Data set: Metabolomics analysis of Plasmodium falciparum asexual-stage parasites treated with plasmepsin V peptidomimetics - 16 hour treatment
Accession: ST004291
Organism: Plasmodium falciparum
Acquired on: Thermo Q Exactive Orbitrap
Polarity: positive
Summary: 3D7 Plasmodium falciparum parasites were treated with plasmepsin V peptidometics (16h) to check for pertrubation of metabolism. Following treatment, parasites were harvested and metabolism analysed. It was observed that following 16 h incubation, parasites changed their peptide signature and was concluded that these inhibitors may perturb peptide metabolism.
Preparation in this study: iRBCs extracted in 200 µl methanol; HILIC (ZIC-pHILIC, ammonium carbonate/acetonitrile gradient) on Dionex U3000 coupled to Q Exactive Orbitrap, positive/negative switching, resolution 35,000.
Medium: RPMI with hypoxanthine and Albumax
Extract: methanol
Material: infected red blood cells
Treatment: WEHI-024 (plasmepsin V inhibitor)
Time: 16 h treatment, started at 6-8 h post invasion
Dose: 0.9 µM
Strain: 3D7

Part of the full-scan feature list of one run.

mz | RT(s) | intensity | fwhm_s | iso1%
753.561 | 230 | 1.0e6 | 22 | 44
87.176 | 230 | 8.6e5 | 16 | -
830.565 | 230 | 5.9e5 | 17 | 60
770.560 | 230 | 5.3e5 | 18 | -
87.063 | 230 | 4.7e5 | 6 | -
717.524 | 230 | 4.6e5 | 13 | -
87.287 | 230 | 4.6e5 | 6 | -
87.735 | 230 | 4.3e5 | 25 | -
774.597 | 231 | 2.2e6 | 28 | 51
744.592 | 231 | 7.4e5 | 26 | -
772.576 | 232 | 1.3e6 | 19 | 51
748.577 | 232 | 7.4e5 | 16 | 57
758.567 | 233 | 3.5e7 | 27 | -
789.617 | 233 | 7.9e6 | 27 | 32
732.552 | 233 | 3.1e6 | 27 | 44
741.523 | 233 | 1.2e6 | 18 | -
746.611 | 233 | 6.3e5 | 9 | -
792.585 | 233 | 4.6e5 | 8 | -
87.287 | 233 | 4.6e5 | 11 | -
734.568 | 234 | 1.2e7 | 30 | 43
718.534 | 234 | 2.2e6 | 31 | 41
747.567 | 234 | 7.3e5 | 18 | -
745.597 | 234 | 4.4e5 | 13 | -
764.600 | 234 | 4.9e5 | 26 | -
651.299 | 235 | 4.0e5 | 25 | -
716.516 | 236 | 8.7e5 | 30 | -
811.668 | 237 | 1.5e6 | 42 | 53
706.535 | 237 | 9.9e5 | 23 | -
670.867 | 237 | 6.1e5 | 8 | -
646.408 | 237 | 6.0e5 | 6 | -
741.463 | 237 | 4.8e5 | 16 | -
710.334 | 237 | 4.5e5 | 22 | -
813.682 | 238 | 6.4e6 | 54 | -
763.597 | 238 | 2.5e6 | 32 | -
267.172 | 238 | 1.4e6 | 18 | -
656.413 | 238 | 6.7e5 | 25 | -
631.999 | 238 | 5.8e5 | 19 | -
710.112 | 238 | 5.8e5 | 13 | -
663.317 | 238 | 5.6e5 | 16 | -
690.433 | 238 | 5.4e5 | 7 | -
649.709 | 239 | 9.0e5 | 16 | -
685.540 | 239 | 8.4e5 | 6 | -
680.645 | 239 | 6.4e5 | 13 | -
693.734 | 239 | 6.2e5 | 8 | -
662.715 | 239 | 6.2e5 | 14 | -
661.083 | 239 | 6.2e5 | 5 | -
645.806 | 239 | 6.2e5 | 6 | -
627.797 | 239 | 6.0e5 | 5 | -
705.443 | 239 | 4.9e5 | 9 | -
799.666 | 239 | 4.8e5 | 11 | -
757.972 | 239 | 4.2e5 | 12 | -
649.808 | 240 | 8.9e5 | 5 | -
720.546 | 240 | 7.5e5 | 27 | -
640.806 | 240 | 7.0e5 | 10 | -
695.324 | 240 | 6.9e5 | 17 | 68
622.171 | 240 | 5.8e5 | 5 | -
658.914 | 240 | 4.7e5 | 7 | -
759.141 | 240 | 4.7e5 | 6 | -
719.784 | 240 | 4.6e5 | 16 | -
668.419 | 240 | 4.1e5 | 10 | -
698.137 | 240 | 4.1e5 | 6 | -
814.687 | 241 | 3.1e6 | 56 | -
654.012 | 241 | 8.3e5 | 11 | -
654.213 | 241 | 7.8e5 | 14 | 42
676.423 | 241 | 7.8e5 | 10 | -
700.440 | 241 | 7.1e5 | 15 | -
700.554 | 241 | 6.6e5 | 6 | -
636.600 | 241 | 6.6e5 | 11 | -
695.436 | 241 | 5.6e5 | 18 | -
689.433 | 241 | 5.3e5 | 6 | -
684.830 | 241 | 5.1e5 | 21 | -
680.927 | 241 | 4.3e5 | 17 | -
645.407 | 242 | 1.0e6 | 14 | -
671.723 | 242 | 8.1e5 | 23 | -
649.909 | 242 | 7.8e5 | 7 | -
636.899 | 242 | 7.5e5 | 6 | -
671.923 | 242 | 7.4e5 | 17 | -
663.216 | 242 | 7.2e5 | 5 | -
651.410 | 242 | 6.8e5 | 13 | -
612.387 | 242 | 5.3e5 | 8 | -
631.900 | 242 | 5.1e5 | 3 | -
653.911 | 242 | 4.7e5 | 6 | 118
675.426 | 242 | 4.5e5 | 7 | -
739.574 | 242 | 4.2e5 | 8 | -
710.446 | 242 | 4.1e5 | 10 | -
641.004 | 243 | 9.6e5 | 8 | 60
662.818 | 243 | 7.9e5 | 6 | -
665.975 | 243 | 7.3e5 | 7 | -
632.101 | 243 | 6.8e5 | 13 | -
661.418 | 243 | 5.9e5 | 16 | -
648.318 | 243 | 5.2e5 | 24 | -
672.324 | 243 | 4.5e5 | 17 | -
690.879 | 243 | 4.2e5 | 8 | -
645.707 | 243 | 4.1e5 | 11 | -
658.515 | 244 | 1.4e6 | 4 | -
636.501 | 244 | 9.5e5 | 9 | -
785.652 | 244 | 8.9e5 | 48 | -
667.319 | 244 | 7.6e5 | 18 | -
632.204 | 244 | 7.6e5 | 7 | -
685.875 | 244 | 7.1e5 | 5 | -
689.332 | 244 | 6.9e5 | 9 | -
652.411 | 244 | 6.9e5 | 10 | -
730.589 | 244 | 6.7e5 | 20 | -
650.209 | 244 | 6.2e5 | 8 | -
631.844 | 244 | 6.2e5 | 4 | -
645.106 | 244 | 6.0e5 | 6 | -
710.222 | 244 | 6.0e5 | 14 | -
664.419 | 244 | 5.9e5 | 13 | -
729.587 | 244 | 5.3e5 | 30 | -
729.680 | 244 | 5.3e5 | 11 | -
693.935 | 244 | 4.3e5 | 21 | -
671.314 | 244 | 4.0e5 | 10 | -
667.520 | 244 | 1.1e6 | 10 | -
632.398 | 244 | 1.0e6 | 9 | -
667.221 | 244 | 1.0e6 | 6 | -
685.032 | 244 | 6.6e5 | 8 | -
700.214 | 244 | 6.4e5 | 6 | -
646.519 | 244 | 5.9e5 | 10 | -
641.629 | 244 | 5.9e5 | 6 | -
623.394 | 244 | 5.2e5 | 18 | -
627.696 | 244 | 4.7e5 | 14 | -
698.336 | 244 | 4.5e5 | 7 | -
636.701 | 244 | 4.2e5 | 13 | -
645.308 | 245 | 8.9e5 | 15 | -
685.652 | 245 | 8.6e5 | 11 | -
645.507 | 245 | 8.4e5 | 16 | -
693.834 | 245 | 6.7e5 | 7 | -
671.089 | 245 | 6.7e5 | 7 | -
627.596 | 245 | 5.7e5 | 9 | -
661.194 | 245 | 5.5e5 | 11 | -
654.512 | 245 | 5.0e5 | 25 | -
700.330 | 245 | 4.9e5 | 11 | -
710.000 | 245 | 4.5e5 | 13 | -
705.219 | 245 | 4.4e5 | 28 | -
705.332 | 245 | 4.0e5 | 13 | -
703.573 | 246 | 7.1e6 | 37 | -
701.557 | 246 | 9.7e5 | 33 | 63
658.415 | 246 | 9.0e5 | 10 | -
649.609 | 246 | 8.9e5 | 19 | -
663.018 | 246 | 8.6e5 | 14 | -
670.979 | 246 | 7.4e5 | 12 | -
676.126 | 246 | 6.9e5 | 14 | -
640.404 | 246 | 6.3e5 | 6 | 122
279.159 | 246 | 5.9e5 | 27 | -
336.326 | 246 | 5.5e5 | 42 | -
666.310 | 246 | 5.2e5 | 11 | -
705.110 | 246 | 5.1e5 | 11 | -
665.864 | 246 | 4.7e5 | 13 | -
208.097 | 246 | 4.0e5 | 23 | -
339.344 | 247 | 4.9e6 | 61 | -
787.667 | 247 | 1.3e6 | 58 | -
654.112 | 247 | 8.7e5 | 17 | -
689.557 | 247 | 8.5e5 | 29 | -
654.313 | 247 | 8.1e5 | 13 | -
690.768 | 247 | 7.7e5 | 6 | -
680.983 | 247 | 7.1e5 | 4 | -
641.206 | 247 | 7.0e5 | 15 | -
675.923 | 247 | 6.6e5 | 7 | -
670.866 | 247 | 6.2e5 | 4 | -
641.302 | 247 | 6.1e5 | 5 | -
650.010 | 247 | 6.0e5 | 8 | -
644.316 | 247 | 5.9e5 | 5 | -
641.105 | 247 | 5.9e5 | 9 | -
671.623 | 247 | 5.7e5 | 16 | -
671.823 | 247 | 5.4e5 | 16 | -
690.325 | 247 | 5.3e5 | 16 | 120
734.680 | 247 | 5.1e5 | 9 | -
672.221 | 247 | 4.1e5 | 6 | -
695.769 | 247 | 4.1e5 | 13 | -
815.696 | 248 | 2.6e6 | 134 | -
355.368 | 248 | 1.6e6 | 38 | -
731.605 | 248 | 1.0e6 | 31 | 42
684.930 | 248 | 7.7e5 | 9 | 131
690.550 | 248 | 6.4e5 | 16 | -
656.190 | 248 | 5.6e5 | 4 | -
675.758 | 248 | 4.7e5 | 6 | -
759.028 | 248 | 4.5e5 | 9 | -
734.791 | 248 | 4.1e5 | 7 | -
661.305 | 248 | 4.0e5 | 11 | -
704.577 | 249 | 3.1e6 | 37 | -
675.542 | 249 | 1.2e6 | 26 | -
658.615 | 249 | 8.2e5 | 18 | -
666.086 | 249 | 7.8e5 | 6 | -
680.873 | 249 | 6.4e5 | 17 | -
689.435 | 249 | 6.3e5 | 6 | -
707.539 | 249 | 4.8e5 | 13 | -
636.850 | 249 | 4.6e5 | 9 | -
724.786 | 249 | 4.1e5 | 8 | -
662.919 | 250 | 1.2e6 | 7 | -
636.402 | 250 | 9.1e5 | 13 | -
645.207 | 250 | 6.6e5 | 18 | -
685.130 | 250 | 6.0e5 | 11 | -
676.225 | 250 | 5.5e5 | 9 | -
675.868 | 250 | 5.5e5 | 13 | -
685.765 | 250 | 5.4e5 | 18 | -
695.548 | 250 | 5.0e5 | 16 | -
689.233 | 250 | 4.2e5 | 22 | -
644.404 | 250 | 4.1e5 | 5 | -
676.326 | 251 | 9.3e5 | 22 | -
632.304 | 251 | 8.0e5 | 6 | -
